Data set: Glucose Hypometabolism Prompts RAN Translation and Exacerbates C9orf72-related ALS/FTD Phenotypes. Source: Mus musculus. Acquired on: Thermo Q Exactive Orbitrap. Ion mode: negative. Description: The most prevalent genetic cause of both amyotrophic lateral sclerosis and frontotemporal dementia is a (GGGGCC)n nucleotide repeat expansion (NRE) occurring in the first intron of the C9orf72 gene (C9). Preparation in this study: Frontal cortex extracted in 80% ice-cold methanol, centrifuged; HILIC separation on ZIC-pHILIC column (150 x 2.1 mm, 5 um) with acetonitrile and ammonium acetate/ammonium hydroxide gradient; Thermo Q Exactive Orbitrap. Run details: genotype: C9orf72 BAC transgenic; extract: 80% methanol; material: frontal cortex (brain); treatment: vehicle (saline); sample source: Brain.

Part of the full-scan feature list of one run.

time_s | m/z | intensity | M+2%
753 | 303.052 | 4.1e5 | -
754 | 89.024 | 6.0e6 | -
754 | 130.087 | 6.5e5 | -
754 | 259.022 | 6.2e5 | 26
759 | 560.139 | 7.6e5 | 4
763 | 155.001 | 1.5e6 | -
764 | 334.879 | 5.6e5 | -
766 | 289.033 | 1.5e6 | 2
766 | 387.010 | 6.0e5 | 4
771 | 89.024 | 5.4e6 | -
772 | 135.030 | 2.6e6 | -
772 | 207.014 | 1.1e6 | 2
772 | 425.080 | 4.2e5 | 9
773 | 254.913 | 1.4e6 | -
773 | 314.880 | 5.5e5 | -
775 | 103.004 | 1.2e6 | -
777 | 145.014 | 1.7e6 | -
779 | 101.024 | 1.0e6 | -
779 | 241.012 | 6.5e5 | -
781 | 89.024 | 5.0e6 | -
781 | 133.007 | 3.6e5 | -
784 | 155.001 | 1.6e6 | -
785 | 115.003 | 6.4e6 | -
785 | 133.009 | 8.4e5 | -
786 | 362.050 | 6.2e6 | 2
786 | 112.051 | 8.5e5 | -
786 | 71.014 | 4.5e5 | -
787 | 133.014 | 1.6e8 | 1
787 | 134.017 | 7.3e6 | 1
787 | 275.021 | 6.2e6 | 2
787 | 274.025 | 1.4e6 | -
789 | 308.992 | 2.0e6 | 3
789 | 386.969 | 1.2e6 | 2
789 | 230.991 | 4.0e5 | -
790 | 133.018 | 6.2e5 | -
790 | 132.974 | 6.2e5 | -
790 | 133.055 | 5.6e5 | -
792 | 565.047 | 3.0e6 | 5
796 | 89.024 | 5.1e6 | -
799 | 71.014 | 7.6e5 | -
800 | 115.003 | 1.5e7 | 1
800 | 314.965 | 9.8e5 | 5
802 | 89.024 | 5.1e6 | -
804 | 155.002 | 1.6e6 | -
804 | 236.988 | 7.0e5 | 3
805 | 275.088 | 3.1e6 | 2
811 | 259.022 | 2.8e6 | 2
811 | 337.000 | 3.6e5 | -
819 | 207.014 | 2.0e6 | 2
819 | 611.144 | 1.6e6 | 8
819 | 305.068 | 6.4e5 | -
820 | 147.030 | 4.0e5 | -
822 | 135.030 | 5.0e6 | -
823 | 89.024 | 4.4e6 | -
823 | 247.057 | 4.4e5 | 3
824 | 89.024 | 4.8e6 | -
824 | 155.002 | 1.5e6 | -
824 | 101.024 | 6.5e5 | -
826 | 88.004 | 5.4e5 | -
827 | 184.985 | 4.6e5 | -
827 | 152.986 | 3.6e5 | -
828 | 96.969 | 1.7e6 | -
831 | 252.924 | 6.7e5 | -
832 | 174.947 | 6.9e5 | -
836 | 195.992 | 5.0e5 | 4
838 | 236.023 | 2.9e6 | 4
841 | 89.024 | 4.5e6 | -
848 | 303.083 | 1.7e7 | 2
848 | 285.073 | 3.1e6 | 2
848 | 401.060 | 2.8e6 | 3
848 | 607.174 | 2.4e6 | 6
848 | 155.002 | 1.6e6 | -
848 | 205.035 | 8.7e5 | -
850 | 89.024 | 4.8e6 | -
852 | 353.004 | 1.2e6 | 3
855 | 261.072 | 7.7e5 | -
859 | 89.024 | 4.2e6 | -
859 | 289.068 | 1.4e6 | 2
859 | 247.057 | 9.3e5 | 3
859 | 271.057 | 3.5e5 | -
863 | 96.960 | 2.3e6 | -
863 | 88.988 | 8.0e5 | -
865 | 442.017 | 8.1e5 | -
865 | 166.975 | 5.9e5 | 22
865 | 288.949 | 3.4e5 | -
867 | 89.024 | 4.1e6 | -
867 | 401.050 | 9.5e5 | 3
867 | 604.069 | 3.6e5 | 5
870 | 89.024 | 5.0e6 | -
870 | 336.016 | 6.0e5 | 4
871 | 270.925 | 2.4e6 | -
871 | 194.927 | 2.3e6 | -
871 | 174.937 | 1.1e6 | -
871 | 252.914 | 1.1e6 | -
871 | 348.902 | 8.9e5 | 13
871 | 98.956 | 3.5e5 | -
872 | 96.960 | 5.5e6 | -
882 | 89.024 | 4.9e6 | -
883 | 155.002 | 1.5e6 | -
883 | 124.040 | 3.8e5 | -
883 | 94.980 | 3.6e5 | -
884 | 138.970 | 9.4e6 | 4
886 | 306.076 | 8.1e5 | -
887 | 358.054 | 3.4e5 | -
888 | 172.958 | 5.6e5 | -
892 | 145.098 | 1.2e6 | -
896 | 173.009 | 6.4e6 | 1
896 | 129.019 | 2.2e6 | 1
897 | 87.009 | 4.3e5 | -
899 | 89.024 | 4.8e6 | -
899 | 192.023 | 2.8e6 | 2
899 | 111.009 | 1.6e6 | 1
900 | 101.024 | 7.2e5 | -
901 | 155.002 | 1.6e6 | -
901 | 88.004 | 6.2e5 | -
901 | 116.072 | 4.4e5 | -
901 | 124.040 | 3.8e5 | -
905 | 191.019 | 4.1e7 | -
905 | 101.024 | 6.6e5 | -
909 | 175.024 | 3.8e5 | -
910 | 205.035 | 1.5e6 | 2
910 | 372.970 | 1.2e6 | 7
910 | 422.087 | 7.2e5 | 4
912 | 294.993 | 9.4e5 | -
912 | 179.014 | 5.7e5 | -
914 | 230.529 | 1.3e6 | -
914 | 462.066 | 9.3e5 | 4
914 | 124.040 | 3.5e5 | -
917 | 101.024 | 6.6e5 | -
918 | 89.024 | 4.6e6 | -
918 | 155.002 | 1.5e6 | -
918 | 112.051 | 6.5e5 | -
922 | 112.051 | 6.7e5 | -
924 | 173.104 | 2.1e6 | -
924 | 172.958 | 5.8e5 | -
924 | 88.004 | 5.4e5 | -
932 | 117.019 | 1.2e6 | -
933 | 89.024 | 4.5e6 | -
937 | 89.024 | 4.1e6 | -
945 | 147.030 | 3.4e5 | -
946 | 155.002 | 1.6e6 | -
954 | 173.009 | 5.8e5 | -
962 | 173.009 | 1.6e6 | 1
964 | 129.019 | 2.8e6 | 1
964 | 237.007 | 4.8e5 | 5
968 | 89.024 | 4.5e6 | -
982 | 89.024 | 3.9e6 | -
991 | 172.958 | 1.6e6 | -
1001 | 141.017 | 4.0e6 | -
1007 | 89.024 | 4.8e6 | -
1007 | 96.969 | 5.3e5 | -
1014 | 209.009 | 3.6e5 | -
1015 | 89.024 | 4.5e6 | -
1019 | 89.024 | 4.6e6 | -
1029 | 320.062 | 8.0e5 | 2
1033 | 101.024 | 6.3e5 | -
1033 | 124.040 | 4.0e5 | -
1037 | 194.906 | 8.9e5 | -
1039 | 89.024 | 4.4e6 | -
1039 | 177.040 | 1.9e6 | -
1039 | 96.969 | 4.4e5 | -
1041 | 155.002 | 1.5e6 | -
1049 | 221.024 | 9.3e5 | 1
1049 | 99.006 | 5.6e5 | -
1052 | 232.979 | 4.6e5 | -
1052 | 137.003 | 3.5e5 | -
